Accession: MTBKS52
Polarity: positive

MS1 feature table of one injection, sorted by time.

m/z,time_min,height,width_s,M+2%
540.556,15.54,4.5e1,4,-
553.552,15.54,3.8e1,3,-
518.479,15.54,2.3e1,5,-
136.022,15.54,1.7e1,9,-
638.662,15.55,3.8e1,5,-
498.502,15.55,3.5e1,10,-
611.627,15.55,2.6e1,5,-
706.715,15.55,2.4e1,6,-
286.911,15.55,1.7e1,5,-
141.984,15.56,7.9e1,15,-
658.627,15.56,3.8e1,13,-
482.479,15.56,2.3e1,4,-
680.697,15.56,2.3e1,7,-
714.664,15.56,1.7e1,6,-
550.532,15.57,7.7e1,15,-
467.277,15.57,3.8e1,6,-
468.454,15.57,2.3e1,5,-
643.572,15.57,1.9e1,5,-
618.595,15.58,5.4e1,12,-
624.639,15.58,4.6e1,9,-
630.600,15.58,4.2e1,8,-
494.469,15.58,4.2e1,7,-
594.284,15.58,4.1e1,5,-
661.634,15.58,3.1e1,8,-
575.530,15.58,2.8e1,5,-
601.559,15.58,2.0e1,11,-
585.497,15.58,1.7e1,4,-
140.996,15.58,6.5e1,25,-
656.616,15.58,3.7e1,7,-
142.990,15.58,3.1e1,8,-
637.633,15.58,2.9e1,6,-
595.606,15.58,2.7e1,7,-
683.618,15.58,1.7e1,7,-
638.649,15.59,4.9e1,4,-
510.494,15.59,4.9e1,13,-
534.507,15.59,4.7e1,7,-
593.572,15.59,4.5e1,6,-
662.655,15.59,4.2e1,10,-
508.282,15.59,4.1e1,4,-
453.789,15.59,1.9e1,4,-
632.610,15.60,6.2e1,8,-
614.551,15.60,3.0e1,5,-
704.691,15.60,2.7e1,4,-
556.570,15.60,2.6e1,8,-
101.507,15.60,2.5e1,19,-
511.507,15.60,2.5e1,5,-
485.296,15.60,2.5e1,4,-
536.515,15.61,6.8e1,9,-
520.494,15.61,4.2e1,6,-
429.412,15.61,3.9e1,4,-
621.611,15.61,3.5e1,4,-
181.123,15.61,2.7e1,5,-
615.398,15.61,2.6e1,5,-
145.960,15.62,4.3e1,5,-
616.413,15.62,3.5e1,4,-
652.679,15.62,3.1e1,4,-
383.261,15.62,3.0e1,4,-
509.492,15.62,2.8e1,6,-
634.412,15.62,2.4e1,4,-
700.665,15.62,2.1e1,6,-
186.985,15.63,4.1e1,14,-
649.417,15.63,2.6e1,5,-
561.516,15.63,2.3e1,3,-
381.253,15.63,2.3e1,4,-
665.417,15.63,2.0e1,2,-
603.556,15.64,4.3e1,2,-
567.567,15.64,4.2e1,12,-
146.982,15.64,3.4e1,32,-
138.979,15.64,3.0e1,12,-
580.585,15.64,7.0e1,4,-
608.609,15.64,6.4e1,9,-
508.495,15.64,4.7e1,4,-
674.662,15.64,3.9e1,4,-
337.278,15.64,3.2e1,11,-
635.620,15.64,3.1e1,6,-
586.525,15.64,2.9e1,4,-
538.534,15.65,6.9e1,23,-
616.573,15.65,4.9e1,11,-
610.621,15.65,4.8e1,20,-
506.473,15.65,2.9e1,7,-
468.434,15.65,2.5e1,7,-
625.642,15.65,2.2e1,4,-
642.581,15.65,2.1e1,6,-
504.457,15.65,1.7e1,8,-
582.599,15.66,5.3e1,15,-
574.533,15.66,5.3e1,15,-
523.503,15.66,3.7e1,6,-
600.544,15.66,3.5e1,7,-
570.592,15.66,2.9e1,5,-
657.605,15.66,2.7e1,5,-
653.676,15.66,2.5e1,7,-
631.603,15.66,2.5e1,5,-
380.336,15.66,1.9e1,14,-
576.544,15.67,7.0e1,13,-
243.889,15.67,6.9e1,11,-
660.642,15.67,4.7e1,5,-
512.516,15.67,4.1e1,10,-
688.674,15.67,3.9e1,3,-
385.348,15.68,4.4e1,8,-
603.567,15.68,3.8e1,6,-
651.653,15.68,3.5e1,7,-
587.360,15.68,2.1e1,6,-
696.642,15.68,1.7e1,5,-
407.329,15.69,6.6e1,6,-
566.441,15.69,6.2e1,4,-
593.589,15.69,3.9e1,7,-
664.666,15.69,3.8e1,6,-
569.579,15.69,3.4e1,17,-
598.646,15.69,2.5e1,3,-
568.454,15.69,1.8e1,3,-
596.611,15.69,5.5e1,9,-
621.621,15.69,4.1e1,4,-
537.508,15.69,3.7e1,3,-
609.608,15.69,3.5e1,5,-
142.986,15.69,2.7e1,3,-
535.501,15.69,2.6e1,6,-
101.006,15.69,2.2e1,10,-
584.503,15.69,2.1e1,5,-
715.677,15.69,1.7e1,4,-
606.591,15.70,7.2e1,6,-
604.587,15.70,6.7e1,16,-
524.521,15.70,6.2e1,10,-
540.548,15.70,6.1e1,12,-
610.624,15.70,5.4e1,3,-
539.536,15.70,4.0e1,4,-
337.278,15.70,3.7e1,8,-
563.531,15.70,3.6e1,10,-
583.607,15.70,3.1e1,5,-
518.470,15.70,2.5e1,9,-
335.272,15.70,2.1e1,5,-
357.268,15.70,1.8e1,4,-
699.649,15.70,1.8e1,7,-
365.275,15.71,6.3e1,4,-
630.596,15.71,4.7e1,6,-
494.467,15.71,3.3e1,7,-
700.677,15.71,3.0e1,4,-
679.687,15.71,2.0e1,3,-
554.563,15.72,7.6e1,30,-
144.982,15.72,6.0e1,6,-
632.618,15.72,5.9e1,4,-
586.525,15.72,3.7e1,5,-
686.656,15.72,3.0e1,3,-
528.544,15.72,2.6e1,12,-
507.464,15.72,2.0e1,5,-
103.961,15.72,1.9e1,6,-
550.537,15.73,7.0e1,7,-
648.641,15.73,5.6e1,5,-
652.667,15.73,4.3e1,4,-
628.579,15.73,3.7e1,7,-
841.526,15.73,3.4e1,3,-
498.505,15.73,3.4e1,7,-
245.886,15.73,3.1e1,6,-
675.659,15.73,2.8e1,15,-
763.444,15.73,2.7e1,3,-
572.517,15.73,2.7e1,3,-
663.471,15.73,2.4e1,4,-
606.598,15.74,7.8e1,3,-
579.563,15.74,4.6e1,5,-
561.514,15.74,3.4e1,4,-
556.586,15.74,3.1e1,6,-
661.630,15.74,3.0e1,3,-
555.577,15.74,2.9e1,6,-
670.630,15.74,2.8e1,8,-
523.495,15.74,2.5e1,5,-
534.498,15.75,5.4e1,13,-
522.504,15.75,5.3e1,8,-
663.655,15.75,3.4e1,6,-
558.502,15.75,2.9e1,6,-
513.524,15.75,2.1e1,10,-
691.702,15.75,1.9e1,5,-
336.309,15.75,1.8e1,4,-
548.519,15.75,5.6e1,10,-
638.654,15.75,4.6e1,6,-
702.694,15.75,2.9e1,5,-
712.668,15.75,2.1e1,3,-
102.130,15.75,2.0e1,3,-
622.624,15.76,7.3e1,12,-
660.644,15.76,5.6e1,7,-
616.586,15.76,5.4e1,5,-
661.639,15.76,3.0e1,3,-
549.532,15.76,2.6e1,4,-
472.488,15.76,2.0e1,3,-
657.600,15.76,1.9e1,6,-
606.589,15.77,7.7e1,3,-
618.593,15.77,7.4e1,11,-
524.517,15.77,6.3e1,25,-
565.550,15.77,6.2e1,16,-
568.588,15.77,6.2e1,5,-
647.624,15.77,3.6e1,14,-
927.235,15.77,2.4e1,3,-
734.757,15.77,1.8e1,6,-
541.211,15.77,1.7e1,6,-
678.665,15.78,3.7e1,5,-
223.989,15.78,3.1e1,6,-
653.657,15.78,2.2e1,5,-
694.720,15.78,2.1e1,3,-
576.550,15.79,6.8e1,4,-
652.662,15.79,4.2e1,3,-
537.518,15.79,3.7e1,4,-
643.590,15.79,2.8e1,5,-
165.989,15.79,2.2e1,11,-
624.643,15.80,5.3e1,8,-
526.530,15.80,5.0e1,7,-
339.348,15.80,3.8e1,10,-
970.604,15.80,2.7e1,3,-
639.666,15.80,2.5e1,7,-
408.344,15.80,2.4e1,3,-
646.628,15.80,6.3e1,23,-
676.675,15.80,6.3e1,8,-
610.618,15.80,6.1e1,8,-
579.568,15.80,4.9e1,7,-
575.528,15.80,4.7e1,6,-
621.612,15.80,4.2e1,14,-
686.653,15.80,3.3e1,3,-
597.609,15.80,2.5e1,5,-
613.535,15.80,2.3e1,7,-
536.519,15.81,6.4e1,18,-
632.604,15.81,5.9e1,5,-
551.537,15.81,4.9e1,10,-
637.640,15.81,4.4e1,6,-
690.691,15.81,3.6e1,6,-
589.534,15.81,3.5e1,4,-
532.478,15.81,3.4e1,4,-
186.982,15.81,2.9e1,4,-
653.685,15.81,2.7e1,7,-
142.992,15.81,2.7e1,11,-
705.704,15.81,2.3e1,5,-
538.527,15.82,5.9e1,3,-
141.986,15.82,5.2e1,9,-
664.675,15.82,4.0e1,4,-
480.447,15.82,3.1e1,6,-
245.879,15.82,2.4e1,4,-
114.016,15.82,1.7e1,8,-
631.593,15.83,3.6e1,5,-
645.620,15.83,3.2e1,6,-
623.628,15.84,3.8e1,10,-
680.688,15.84,3.7e1,8,-
523.506,15.84,3.5e1,9,-
145.957,15.84,3.4e1,18,-
527.538,15.84,2.5e1,5,-
695.662,15.84,2.1e1,4,-
138.973,15.84,1.7e1,6,-
648.637,15.85,5.8e1,7,-
560.516,15.85,5.0e1,14,-
508.487,15.85,4.4e1,9,-
595.596,15.85,4.4e1,6,-
506.476,15.85,3.2e1,6,-
563.530,15.85,3.1e1,4,-
556.591,15.85,2.7e1,6,-
724.677,15.85,2.3e1,3,-
634.626,15.86,7.1e1,16,-
588.557,15.86,4.8e1,4,-
555.563,15.86,3.0e1,7,-
613.556,15.86,2.4e1,4,-
602.563,15.86,6.1e1,31,-
522.495,15.86,5.4e1,7,-
520.488,15.86,4.4e1,3,-
546.491,15.86,4.4e1,6,-
337.276,15.86,3.3e1,4,-
547.489,15.86,3.2e1,12,-
975.567,15.86,2.5e1,5,-
559.492,15.86,2.2e1,9,-
618.593,15.87,8.4e1,3,-
510.494,15.87,5.3e1,9,-
686.643,15.87,4.1e1,3,-
549.518,15.87,3.7e1,6,-
708.721,15.87,3.2e1,6,-
671.621,15.87,3.0e1,5,-
597.629,15.87,2.9e1,3,-
245.883,15.87,2.6e1,6,-
380.339,15.87,2.1e1,5,-
636.635,15.88,7.3e1,36,-
534.505,15.88,5.6e1,8,-
600.426,15.88,5.5e1,5,-
589.546,15.88,4.3e1,11,-
645.599,15.88,3.5e1,6,-
528.435,15.88,2.9e1,5,-
693.687,15.88,2.1e1,4,-
596.609,15.89,6.5e1,16,-
243.887,15.89,5.8e1,14,-
603.563,15.89,4.2e1,9,-
700.663,15.89,3.7e1,3,-
617.588,15.89,3.4e1,5,-
535.498,15.89,3.2e1,5,-
223.989,15.89,3.0e1,4,-
673.634,15.89,3.0e1,8,-
730.721,15.89,2.2e1,14,-
585.506,15.89,1.8e1,4,-
574.527,15.90,5.0e1,7,-
339.188,15.90,4.9e1,4,-
591.565,15.90,4.8e1,11,-
581.580,15.90,4.6e1,26,-
537.520,15.90,4.1e1,4,-
702.677,15.90,3.7e1,4,-
341.186,15.90,3.4e1,4,-
381.227,15.90,3.2e1,5,-
726.684,15.90,1.8e1,6,-
435.284,15.90,1.8e1,4,-
662.424,15.90,1.8e1,3,-
564.546,15.91,8.3e1,4,-
614.568,15.91,4.3e1,8,-
665.663,15.91,3.4e1,7,-
538.535,15.91,8.0e1,20,-
624.634,15.91,6.2e1,9,-
607.592,15.91,6.1e1,7,-
674.663,15.91,5.0e1,4,-
609.609,15.91,4.8e1,8,-
382.204,15.91,4.7e1,3,-
512.512,15.91,4.4e1,7,-
572.508,15.91,4.1e1,6,-
611.640,15.91,3.0e1,4,-
561.519,15.91,3.0e1,4,-
583.595,15.91,2.9e1,14,-
643.593,15.91,2.8e1,5,-
521.483,15.91,2.6e1,6,-
542.571,15.91,2.2e1,3,-
571.489,15.91,2.1e1,9,-
685.639,15.91,1.9e1,6,-
626.668,15.91,1.7e1,3,-
415.306,15.91,1.7e1,3,-
184.989,15.92,5.9e1,5,-
737.481,15.92,4.8e1,5,-
573.514,15.92,3.3e1,4,-
677.667,15.92,3.0e1,6,-
738.474,15.92,2.8e1,3,-
692.687,15.93,3.9e1,11,-
520.481,15.93,3.4e1,8,-
525.519,15.93,3.0e1,8,-
471.247,15.93,2.9e1,7,-
625.651,15.93,2.9e1,3,-
103.959,15.93,2.2e1,3,-
590.565,15.94,8.1e1,23,-
141.984,15.94,5.2e1,7,-
575.529,15.94,3.7e1,8,-
706.703,15.94,3.4e1,5,-
701.653,15.94,1.8e1,8,-
510.502,15.95,5.0e1,3,-
773.520,15.95,4.8e1,5,-
591.553,15.95,4.4e1,6,-
628.597,15.95,4.0e1,4,-
617.568,15.95,3.8e1,4,-
661.655,15.95,3.4e1,4,-
692.700,15.95,3.4e1,5,-
615.549,15.95,3.2e1,4,-
587.521,15.95,3.1e1,6,-
689.668,15.95,3.0e1,3,-
627.561,15.95,2.7e1,3,-
756.697,15.95,1.8e1,3,-
576.547,15.96,6.9e1,8,-
630.592,15.96,6.5e1,11,-
610.623,15.96,6.0e1,9,-
540.548,15.96,5.7e1,6,-
635.613,15.96,5.3e1,4,-
652.664,15.96,5.0e1,9,-
658.625,15.96,4.7e1,7,-
563.541,15.96,4.4e1,6,-
686.655,15.96,4.3e1,6,-
651.658,15.96,4.0e1,11,-
626.595,15.96,3.7e1,5,-
498.503,15.96,3.1e1,2,-
671.629,15.96,3.1e1,4,-
710.631,15.96,2.1e1,6,-
500.528,15.96,1.8e1,2,-
484.385,15.96,1.7e1,5,-
608.614,15.97,6.8e1,7,-
567.565,15.97,5.7e1,15,-
526.536,15.97,5.7e1,9,-
534.497,15.97,5.4e1,5,-
607.600,15.97,4.8e1,6,-
508.480,15.97,4.8e1,20,-
595.590,15.97,4.7e1,7,-
674.653,15.97,4.4e1,4,-
539.535,15.97,4.4e1,10,-
808.559,15.97,2.9e1,9,-
480.450,15.97,2.4e1,4,-
550.536,15.97,7.6e1,23,-
646.625,15.97,6.8e1,9,-
522.503,15.97,4.8e1,18,-
666.677,15.97,4.4e1,14,-
663.653,15.97,4.1e1,6,-
520.490,15.97,3.9e1,12,-
523.356,15.97,3.0e1,4,-
399.301,15.97,2.2e1,5,-
568.580,15.98,7.9e1,25,-
144.983,15.98,7.3e1,21,-
618.591,15.98,6.7e1,3,-
593.579,15.98,6.0e1,17,-
537.511,15.98,3.9e1,4,-
100.013,15.98,2.2e1,9,-
669.619,15.98,2.0e1,4,-
562.527,15.99,6.4e1,5,-
632.608,15.99,6.4e1,13,-
688.659,15.99,3.4e1,4,-
694.683,15.99,2.9e1,4,-
927.246,15.99,2.1e1,3,-
115.966,15.99,1.7e1,6,-
676.670,16.00,4.6e1,10,-
579.575,16.00,4.4e1,4,-
435.282,16.00,3.8e1,4,-
384.345,16.00,2.8e1,3,-
